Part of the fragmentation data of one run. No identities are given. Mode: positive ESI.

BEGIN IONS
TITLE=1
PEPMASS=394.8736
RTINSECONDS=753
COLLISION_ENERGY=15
120.9722 610
122.0533 480
134.0941 376
140.1059 467
174.1303 532
200.0021 999
200.2385 454
265.7182 506
278.1609 532
294.9880 389
317.0703 441
338.1624 441
343.3951 454
343.6744 441
345.8367 661
353.8298 441
375.6559 389
380.9500 428
END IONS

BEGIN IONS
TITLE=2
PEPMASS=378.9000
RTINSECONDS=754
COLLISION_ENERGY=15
161.0183 423
171.0617 672
189.1319 442
226.9441 711
256.8829 557
322.8858 999
329.0988 269
336.4082 365
352.6519 538
354.3181 269
361.9694 500
372.4278 307
END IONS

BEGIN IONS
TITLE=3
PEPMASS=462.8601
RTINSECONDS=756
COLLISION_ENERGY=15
106.9512 999
122.9242 359
126.0540 508
150.9750 359
170.9458 666
201.0757 666
201.1294 897
219.1038 384
249.0546 487
261.1469 435
265.0583 640
376.6576 461
385.2969 384
407.1901 410
END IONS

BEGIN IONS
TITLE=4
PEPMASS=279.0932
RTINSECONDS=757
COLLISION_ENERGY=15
134.0945 130
134.0989 96
147.0372 180
154.0766 153
156.0889 94
157.0213 86
173.0535 78
173.1131 82
174.0558 153
181.0737 78
183.0345 157
194.0950 149
200.2062 153
201.0418 188
201.0478 999
202.0508 282
208.1331 173
279.0907 518
END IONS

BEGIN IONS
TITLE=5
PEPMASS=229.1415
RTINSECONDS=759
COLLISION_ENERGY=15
103.9726 697
106.0665 418
114.0586 558
118.0615 883
144.0827 441
147.0884 441
149.0837 697
163.0550 627
163.0946 999
168.0841 929
172.1040 534
174.1028 511
174.1310 859
186.1274 697
190.1095 441
212.1154 813
214.1041 720
229.1432 604
END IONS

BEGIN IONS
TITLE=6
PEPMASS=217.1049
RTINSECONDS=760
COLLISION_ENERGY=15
118.0671 843
124.0791 718
128.0584 874
133.0762 999
134.0561 593
136.0728 468
143.0709 718
144.1340 500
150.1049 500
160.0912 687
163.1231 531
177.1116 718
199.0882 593
201.1067 901
203.0858 562
208.8027 625
END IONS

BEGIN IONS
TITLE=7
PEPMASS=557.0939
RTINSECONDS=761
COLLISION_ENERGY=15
134.1406 54
141.0611 77
211.1996 60
254.9202 63
329.3029 57
333.6837 96
402.2314 102
406.9702 61
434.4901 104
456.4381 109
464.3682 145
497.2527 74
498.6701 57
515.7154 74
523.1196 60
531.4453 66
540.4647 55
557.0969 999
END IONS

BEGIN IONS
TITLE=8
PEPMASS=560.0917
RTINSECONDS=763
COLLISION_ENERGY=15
122.9241 275
135.0042 211
196.0045 118
196.9698 220
244.7526 141
254.8562 118
312.0279 126
321.2346 338
361.7950 314
376.0873 118
405.2112 259
491.0581 141
525.8724 903
548.0781 173
560.0920 999
END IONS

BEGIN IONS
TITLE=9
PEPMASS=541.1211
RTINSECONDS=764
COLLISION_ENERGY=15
170.9660 49
221.9749 102
222.8674 67
242.1645 138
242.9274 53
256.1168 49
261.2294 117
267.0207 57
320.0215 88
341.3568 106
395.0011 81
416.9695 53
417.0287 67
477.3394 71
535.0416 74
541.1188 999
END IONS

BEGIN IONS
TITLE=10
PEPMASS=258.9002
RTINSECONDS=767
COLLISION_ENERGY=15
105.0472 441
106.0658 395
108.0839 414
120.0590 581
122.0605 875
132.0797 418
133.0782 929
158.1272 604
175.1073 999
178.1315 395
179.1197 325
180.0803 627
185.0931 511
188.1309 534
232.2903 534
243.1162 349
244.2091 627
256.8626 674
END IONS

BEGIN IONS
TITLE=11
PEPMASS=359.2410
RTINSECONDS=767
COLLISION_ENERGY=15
149.1080 75
174.9931 31
176.1093 56
195.0940 37
196.0518 37
217.0761 64
224.0280 46
242.0497 64
246.9013 44
257.2252 31
264.1262 37
268.2992 56
297.9962 58
321.0297 37
328.9581 41
332.0260 62
342.0176 43
359.2414 999
END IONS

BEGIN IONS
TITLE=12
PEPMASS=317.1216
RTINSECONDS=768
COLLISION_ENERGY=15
159.0988 150
188.9706 246
234.1630 214
238.1171 135
257.2162 198
266.1592 238
296.8632 516
317.1236 999
END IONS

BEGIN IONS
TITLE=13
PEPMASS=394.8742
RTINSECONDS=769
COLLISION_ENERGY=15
136.0537 722
140.0248 492
153.0114 569
165.1595 676
191.0787 492
191.8194 615
192.0023 599
211.2265 553
211.7733 645
222.7418 522
235.1479 553
256.8434 569
273.7153 492
317.2693 999
347.9778 645
354.1362 461
381.0767 538
383.1371 538
END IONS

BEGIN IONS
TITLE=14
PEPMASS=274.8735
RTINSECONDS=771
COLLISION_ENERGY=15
109.0763 281
121.0789 101
122.9280 163
133.0197 281
142.0519 163
162.0565 105
163.1277 157
171.0347 180
173.0537 96
174.1005 186
176.1047 96
176.1207 107
181.0750 141
196.1092 157
201.0420 297
201.0479 999
238.0620 118
258.1251 124
END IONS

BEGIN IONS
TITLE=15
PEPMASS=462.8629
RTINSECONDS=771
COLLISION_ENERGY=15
106.9489 471
106.9528 288
107.9659 190
108.9581 230
122.9279 500
126.8529 999
184.2025 370
197.9831 190
210.9378 230
218.8378 330
256.7335 190
270.0742 250
284.9748 210
309.2760 300
351.2029 260
360.7662 190
393.4015 190
399.4110 330
END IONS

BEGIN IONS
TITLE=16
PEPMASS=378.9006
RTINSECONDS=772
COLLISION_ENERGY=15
122.8590 615
171.0662 538
196.1128 999
200.2396 884
211.0931 960
END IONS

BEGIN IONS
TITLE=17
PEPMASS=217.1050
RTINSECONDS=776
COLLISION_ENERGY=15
121.0860 681
143.0771 999
148.1114 659
160.0899 840
162.1107 318
175.1074 636
177.0493 976
END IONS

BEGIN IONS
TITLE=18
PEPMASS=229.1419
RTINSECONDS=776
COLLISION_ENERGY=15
107.0729 398
132.0680 226
133.0771 200
143.0590 320
143.0728 253
145.0889 266
148.0721 226
148.0885 999
150.0665 200
162.0496 213
174.0927 480
186.1084 306
187.1135 200
188.1024 320
197.0482 226
201.2587 320
214.1299 240
229.1403 211
END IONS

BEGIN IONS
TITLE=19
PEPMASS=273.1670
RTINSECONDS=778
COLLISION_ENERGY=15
114.9728 305
125.8816 271
148.0379 331
150.1029 483
161.0377 254
164.1914 305
167.9758 254
168.8307 331
180.0844 475
185.8600 297
207.8004 297
233.8496 381
235.7388 356
241.8305 280
258.9668 280
265.8204 510
273.1654 424
273.1703 999
END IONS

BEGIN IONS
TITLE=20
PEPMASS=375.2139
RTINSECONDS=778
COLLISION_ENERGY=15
166.0408 999
173.0511 410
174.1260 624
174.9625 392
191.1212 410
195.2307 410
198.8426 589
215.1695 375
225.1107 375
233.0154 410
234.0264 446
261.1676 606
262.2125 535
302.1862 392
308.1772 410
310.7997 464
324.2619 606
346.8461 375
END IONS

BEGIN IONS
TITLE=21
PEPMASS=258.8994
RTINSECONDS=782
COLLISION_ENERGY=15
109.0744 599
128.9308 799
135.0639 599
141.0715 999
164.1245 699
174.1143 699
178.1367 632
199.0750 666
205.7789 566
212.1027 500
216.0547 466
244.8330 866
END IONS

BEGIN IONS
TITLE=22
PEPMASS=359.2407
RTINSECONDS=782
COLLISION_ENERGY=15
132.9817 359
148.0342 563
150.0866 589
186.1324 410
189.1146 512
215.8597 512
220.1130 487
224.0286 948
229.7426 768
266.8974 794
284.7902 666
293.3288 459
300.1253 461
300.2716 410
318.9610 922
320.2093 666
335.0668 999
348.8285 384
END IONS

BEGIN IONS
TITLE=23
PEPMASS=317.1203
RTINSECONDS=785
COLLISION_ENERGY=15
185.0827 104
247.1229 237
250.9546 170
261.1037 111
261.1942 207
263.1548 141
275.1810 385
282.1869 200
302.1416 163
317.1191 999
END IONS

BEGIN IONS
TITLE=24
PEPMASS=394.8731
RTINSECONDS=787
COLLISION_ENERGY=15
107.0604 545
122.9264 454
124.9264 666
152.9324 596
186.0096 999
203.2167 696
283.1146 666
285.2921 817
304.9656 454
349.2402 454
351.9633 908
380.9527 878
END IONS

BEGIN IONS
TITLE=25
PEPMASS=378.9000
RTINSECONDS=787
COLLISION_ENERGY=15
181.2274 599
194.9991 454
255.1725 848
274.8865 787
276.1488 484
287.2075 726
299.0836 999
310.0296 878
319.2203 726
320.6516 605
368.6649 454
END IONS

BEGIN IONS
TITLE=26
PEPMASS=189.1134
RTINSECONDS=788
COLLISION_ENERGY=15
110.0673 260
118.0712 446
122.0822 384
132.0575 384
132.0831 307
133.0627 277
133.0844 584
134.0948 446
146.0757 255
146.0968 430
148.0896 323
150.0754 507
150.1049 246
160.0900 258
160.1092 305
172.0868 323
176.1071 461
189.1166 999
END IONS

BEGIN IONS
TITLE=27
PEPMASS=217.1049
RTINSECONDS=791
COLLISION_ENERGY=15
108.0586 888
119.0624 999
121.0885 436
131.0668 363
139.0953 272
147.0942 436
148.0879 272
150.0413 400
151.1107 291
161.1064 908
163.1239 400
172.0774 291
174.1343 581
177.0445 272
177.0997 363
178.0812 254
186.1234 581
204.0782 363
END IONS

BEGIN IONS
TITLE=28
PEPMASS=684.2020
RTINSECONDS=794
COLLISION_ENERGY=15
122.9269 392
124.9236 309
207.0304 450
221.0855 711
281.0452 181
281.0508 187
341.0105 254
341.0176 999
342.0130 172
342.0182 406
343.0166 270
355.0687 642
429.0875 784
429.8133 198
430.0894 525
431.0801 169
431.6536 176
684.2033 314
END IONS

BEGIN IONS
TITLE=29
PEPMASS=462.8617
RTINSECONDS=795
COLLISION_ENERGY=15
106.9534 908
107.9506 151
107.9690 293
122.9244 999
124.9206 323
160.8983 454
174.8990 303
174.9394 151
214.9029 141
226.9507 202
242.9199 222
243.0958 333
299.9913 182
325.0982 272
355.6605 141
412.4039 192
421.7530 151
END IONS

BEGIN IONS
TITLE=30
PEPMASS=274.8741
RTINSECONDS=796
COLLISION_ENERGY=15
137.1048 450
141.0717 266
149.1068 225
151.0939 166
157.0874 316
171.0388 325
177.0974 275
192.1507 142
196.1152 150
201.0461 999
202.1216 175
213.1299 150
221.0933 183
222.0857 150
228.7609 175
234.1348 142
236.0528 250
249.1505 150
END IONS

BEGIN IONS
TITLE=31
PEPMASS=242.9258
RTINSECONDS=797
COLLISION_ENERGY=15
105.0463 366
109.0742 285
111.8530 366
124.0875 999
160.1879 294
161.1104 375
175.0927 330
175.1955 401
184.0983 366
185.0964 392
188.0843 312
188.8073 464
193.0412 277
200.1224 348
205.9240 446
212.0403 330
218.1170 464
227.8978 410
END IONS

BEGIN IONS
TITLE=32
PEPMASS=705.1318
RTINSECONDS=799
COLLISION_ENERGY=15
112.8977 107
114.8911 121
122.9243 164
170.0771 97
231.0609 88
242.9285 100
260.8986 107
267.0009 112
386.8082 93
438.1370 157
447.3023 95
508.9839 131
534.6674 100
609.6229 83
637.2442 76
664.4350 78
705.1220 380
705.1361 999
END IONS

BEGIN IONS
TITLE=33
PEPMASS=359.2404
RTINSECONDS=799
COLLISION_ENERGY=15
120.9874 33
124.9164 26
143.0695 55
158.9627 81
214.1064 36
224.0261 31
226.9982 26
238.0880 33
250.1394 29
250.9096 36
254.1401 28
260.9110 64
278.1283 43
301.1327 40
302.1412 45
319.1621 47
343.0143 64
359.2395 999
END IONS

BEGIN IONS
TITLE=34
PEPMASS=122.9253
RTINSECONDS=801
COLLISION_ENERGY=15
101.1240 319
102.8949 510
103.0764 446
103.9992 404
107.0852 510
108.9158 999
109.9252 570
112.0110 744
112.1105 416
114.0674 568
114.1347 404
114.8849 510
114.8952 383
116.0526 319
118.1210 298
118.1448 383
119.8444 319
END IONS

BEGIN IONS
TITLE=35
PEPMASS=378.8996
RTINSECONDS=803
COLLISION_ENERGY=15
120.8827 930
124.0873 999
142.0518 517
143.0590 810
162.0536 500
162.8800 655
173.1032 500
195.9872 551
199.1366 534
212.7766 758
255.1239 792
255.1456 638
265.1295 620
296.1601 500
320.1454 723
320.1678 706
321.1448 569
324.1509 723
END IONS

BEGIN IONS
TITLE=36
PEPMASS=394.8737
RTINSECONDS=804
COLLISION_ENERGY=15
124.0905 999
124.8980 500
136.9308 380
164.8703 445
174.8498 315
194.0230 380
213.1097 445
231.1261 827
234.8493 532
250.7814 369
255.1263 315
259.9281 380
271.1678 315
290.9091 326
298.8644 337
326.7370 358
331.0344 337
337.1728 608
END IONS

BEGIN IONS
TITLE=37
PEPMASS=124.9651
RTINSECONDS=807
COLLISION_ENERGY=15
124.0865 999
END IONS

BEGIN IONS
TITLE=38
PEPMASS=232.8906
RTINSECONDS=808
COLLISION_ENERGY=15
107.8975 350
115.9659 365
131.0338 333
132.8983 296
132.9064 986
134.8887 266
134.8958 766
136.8789 400
150.0027 250
150.9171 566
150.9485 250
151.9295 516
152.9123 283
171.0804 999
172.8881 266
184.8589 716
193.9289 564
195.9296 716
END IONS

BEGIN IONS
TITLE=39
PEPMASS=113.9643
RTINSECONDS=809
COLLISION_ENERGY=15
100.0290 536
101.6633 335
101.7052 338
101.7162 999
102.3188 326
102.7107 233
103.4640 733
107.8365 280
109.7232 415
109.7558 280
111.4556 198
112.3316 210
113.9648 186
END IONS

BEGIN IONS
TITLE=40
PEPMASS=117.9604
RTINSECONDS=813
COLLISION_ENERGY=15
118.0823 380
118.0860 999
END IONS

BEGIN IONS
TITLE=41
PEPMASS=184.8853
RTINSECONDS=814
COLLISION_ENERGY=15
100.8936 234
100.9569 135
102.9551 347
116.9305 135
127.0796 999
127.9825 135
136.0602 118
139.8179 191
142.0805 163
143.0081 113
143.9232 227
146.0837 156
152.1509 113
166.9026 113
166.9202 113
169.1614 333
170.8588 127
177.9212 333
END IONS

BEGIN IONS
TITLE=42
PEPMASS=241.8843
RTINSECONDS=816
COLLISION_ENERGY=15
115.0541 408
116.0666 347
125.8860 326
128.9081 510
133.8967 322
144.8657 383
145.0763 408
145.9093 775
149.9068 387
157.8910 326
159.0229 326
162.9143 489
172.9108 306
173.9595 408
182.8510 306
183.8642 367
187.2282 469
236.8624 999
END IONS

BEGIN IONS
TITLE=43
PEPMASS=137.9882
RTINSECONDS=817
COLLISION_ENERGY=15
100.9581 708
110.9348 999
111.9977 791
114.9723 958
127.1113 663
132.1609 624
133.0787 749
END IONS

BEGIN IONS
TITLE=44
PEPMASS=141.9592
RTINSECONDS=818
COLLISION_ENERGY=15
100.9592 999
110.7761 314
127.2340 537
END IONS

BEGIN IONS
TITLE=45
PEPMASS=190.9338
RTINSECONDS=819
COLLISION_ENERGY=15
107.0501 971
110.9702 493
132.9018 224
135.0422 999
135.0474 331
151.9157 373
152.0578 463
172.9217 493
178.0841 478
END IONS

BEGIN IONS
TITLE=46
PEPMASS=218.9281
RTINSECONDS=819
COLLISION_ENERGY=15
116.9763 278
123.0932 278
124.0165 314
136.9314 370
142.9127 314
144.0851 278
175.0331 278
184.9065 389
192.8888 684
204.0712 537
217.0907 999
END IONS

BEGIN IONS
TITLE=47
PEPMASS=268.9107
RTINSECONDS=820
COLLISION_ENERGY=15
110.9656 508
132.9034 607
147.8295 423
149.9072 914
157.8770 440
157.8897 525
157.8963 491
161.8840 576
162.9173 626
166.9314 999
170.8721 423
174.9348 576
177.8654 508
187.8704 626
200.9281 525
216.8388 745
225.8667 491
228.0913 508
END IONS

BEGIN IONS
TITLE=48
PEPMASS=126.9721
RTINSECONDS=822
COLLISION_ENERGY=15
103.6720 298
104.6713 574
110.8990 553
113.0358 616
114.8883 568
118.5677 999
121.7075 404
123.8014 404
123.8215 354
125.4659 701
END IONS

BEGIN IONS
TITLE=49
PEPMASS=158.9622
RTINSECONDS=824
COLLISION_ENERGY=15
119.9489 999
121.9614 850
147.2879 404
END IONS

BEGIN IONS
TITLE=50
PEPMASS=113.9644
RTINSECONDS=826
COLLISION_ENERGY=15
102.9454 792
105.8596 689
107.8849 517
108.0429 999
111.8770 482
112.1176 618
END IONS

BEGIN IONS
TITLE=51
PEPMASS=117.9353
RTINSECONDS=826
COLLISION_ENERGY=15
105.9603 999
END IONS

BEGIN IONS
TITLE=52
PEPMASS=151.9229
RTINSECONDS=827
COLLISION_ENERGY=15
111.9683 88
113.9651 999
135.0551 125
135.8580 93
140.0430 143
END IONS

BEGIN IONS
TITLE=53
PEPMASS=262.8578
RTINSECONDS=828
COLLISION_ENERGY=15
132.9038 701
133.9031 115
133.9116 640
148.9173 124
150.0325 80
150.9133 246
151.9226 999
155.9718 80
156.8929 135
157.8946 177
160.1149 116
177.8861 91
178.9086 111
180.0435 80
180.8997 127
190.9212 276
199.9081 169
224.1871 80
END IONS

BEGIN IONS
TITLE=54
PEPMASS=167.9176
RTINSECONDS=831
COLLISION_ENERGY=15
108.9644 378
110.9612 293
112.9524 164
112.9569 999
125.9540 142
130.9676 236
144.8681 180
154.0616 170
END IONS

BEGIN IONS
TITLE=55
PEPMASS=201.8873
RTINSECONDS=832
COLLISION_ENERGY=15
127.8678 874
146.8906 745
149.9068 812
150.9164 905
155.0860 843
188.0386 718
192.9260 999
END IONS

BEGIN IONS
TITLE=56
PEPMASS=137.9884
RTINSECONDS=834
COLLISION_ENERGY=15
114.9711 999
118.8860 999
END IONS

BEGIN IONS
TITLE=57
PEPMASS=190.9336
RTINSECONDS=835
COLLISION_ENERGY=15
108.0414 999
113.9482 365
116.9501 384
130.9693 711
131.8953 307
148.9526 365
150.9159 903
152.0930 653
167.1716 480
171.8585 346
END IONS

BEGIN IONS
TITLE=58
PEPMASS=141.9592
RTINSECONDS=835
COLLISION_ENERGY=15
100.9314 999
END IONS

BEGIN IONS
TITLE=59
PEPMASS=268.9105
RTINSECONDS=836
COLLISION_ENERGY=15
109.1028 408
124.9622 329
132.9037 551
148.9225 302
149.9043 758
149.9096 310
150.9138 302
152.9203 381
155.8626 408
156.8901 315
160.8797 329
166.9338 841
166.9763 447
167.9310 565
184.9478 999
188.1620 302
221.8867 381
222.1902 355
END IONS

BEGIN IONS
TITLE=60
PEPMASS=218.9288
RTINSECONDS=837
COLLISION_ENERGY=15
102.9279 500
105.1053 500
111.9810 437
116.9519 583
117.9459 728
128.0620 583
133.9108 833
136.9301 603
143.0784 603
144.9539 541
158.0813 999
165.8316 520
168.8680 624
171.0049 599
174.1725 500
176.1338 520
216.0790 479
216.8506 645
END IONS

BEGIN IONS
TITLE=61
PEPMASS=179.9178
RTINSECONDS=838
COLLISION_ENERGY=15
100.8963 627
113.9647 651
118.9696 484
132.9053 441
136.0225 999
END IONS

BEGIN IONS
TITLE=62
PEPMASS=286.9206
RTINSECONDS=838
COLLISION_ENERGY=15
128.8766 136
132.9061 114
164.8839 117
167.9210 155
172.8665 118
192.8715 107
192.8775 135
204.8314 107
209.8746 999
210.8768 232
210.8830 124
211.8697 246
227.8820 164
229.8739 110
244.7991 110
250.8954 126
263.7998 98
268.9142 104
END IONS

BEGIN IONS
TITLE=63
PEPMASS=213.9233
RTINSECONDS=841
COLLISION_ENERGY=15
100.9331 877
113.9672 341
132.9057 999
133.9123 463
138.9639 634
150.9040 411
172.9077 853
189.9365 560
207.8793 634
209.8725 828
END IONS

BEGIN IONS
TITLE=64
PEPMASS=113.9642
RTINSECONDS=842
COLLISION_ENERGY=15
100.7664 977
108.3676 999
END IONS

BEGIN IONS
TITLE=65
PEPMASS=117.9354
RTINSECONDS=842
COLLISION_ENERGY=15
108.1853 999
END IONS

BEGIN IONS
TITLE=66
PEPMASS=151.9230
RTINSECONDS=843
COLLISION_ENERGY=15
113.9639 999
END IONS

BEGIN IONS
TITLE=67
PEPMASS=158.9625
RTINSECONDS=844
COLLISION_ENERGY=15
102.9432 999
106.0643 470
141.0742 529
145.0922 558
END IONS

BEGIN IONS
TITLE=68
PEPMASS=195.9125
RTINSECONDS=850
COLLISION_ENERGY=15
112.8825 274
117.9366 579
135.8207 451
137.9934 242
138.0477 274
138.9641 403
140.8873 660
149.0413 270
153.8672 451
156.1109 580
157.8350 242
165.0894 270
166.0735 258
166.0955 274
174.9799 370
175.1044 999
184.1186 628
187.0118 838
END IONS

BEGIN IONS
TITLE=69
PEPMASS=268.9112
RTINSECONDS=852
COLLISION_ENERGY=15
100.9293 291
113.9672 325
132.9051 999
132.9299 381
133.9108 291
134.9418 509
140.8737 291
166.9327 563
167.8754 581
168.9236 400
170.7876 509
180.8687 344
180.9176 327
192.8696 573
208.9047 418
211.8684 418
211.9377 345
212.8713 726
END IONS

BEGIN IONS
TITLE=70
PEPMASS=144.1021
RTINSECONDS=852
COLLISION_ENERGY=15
134.9434 999
144.1001 375
END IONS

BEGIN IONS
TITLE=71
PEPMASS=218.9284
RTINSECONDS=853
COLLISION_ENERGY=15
113.9528 353
116.9329 430
118.9218 567
127.0514 446
128.0619 348
129.0682 476
132.9704 338
136.9307 369
137.0682 369
137.8205 999
151.9178 492
159.0240 476
165.0715 353
197.1194 692
200.7721 353
208.9607 307
212.9920 492
217.0927 307
END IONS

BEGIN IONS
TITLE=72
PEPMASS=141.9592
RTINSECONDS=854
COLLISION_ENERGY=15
102.0554 999
END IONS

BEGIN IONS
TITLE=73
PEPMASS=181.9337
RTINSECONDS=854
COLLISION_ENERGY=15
139.0594 410
141.9863 487
145.0631 563
149.9050 922
156.0823 359
166.0062 563
176.9020 999
END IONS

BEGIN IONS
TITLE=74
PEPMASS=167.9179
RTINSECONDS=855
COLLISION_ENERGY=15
112.9549 999
149.0482 375
END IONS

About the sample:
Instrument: Waters SYNAPT G2-S
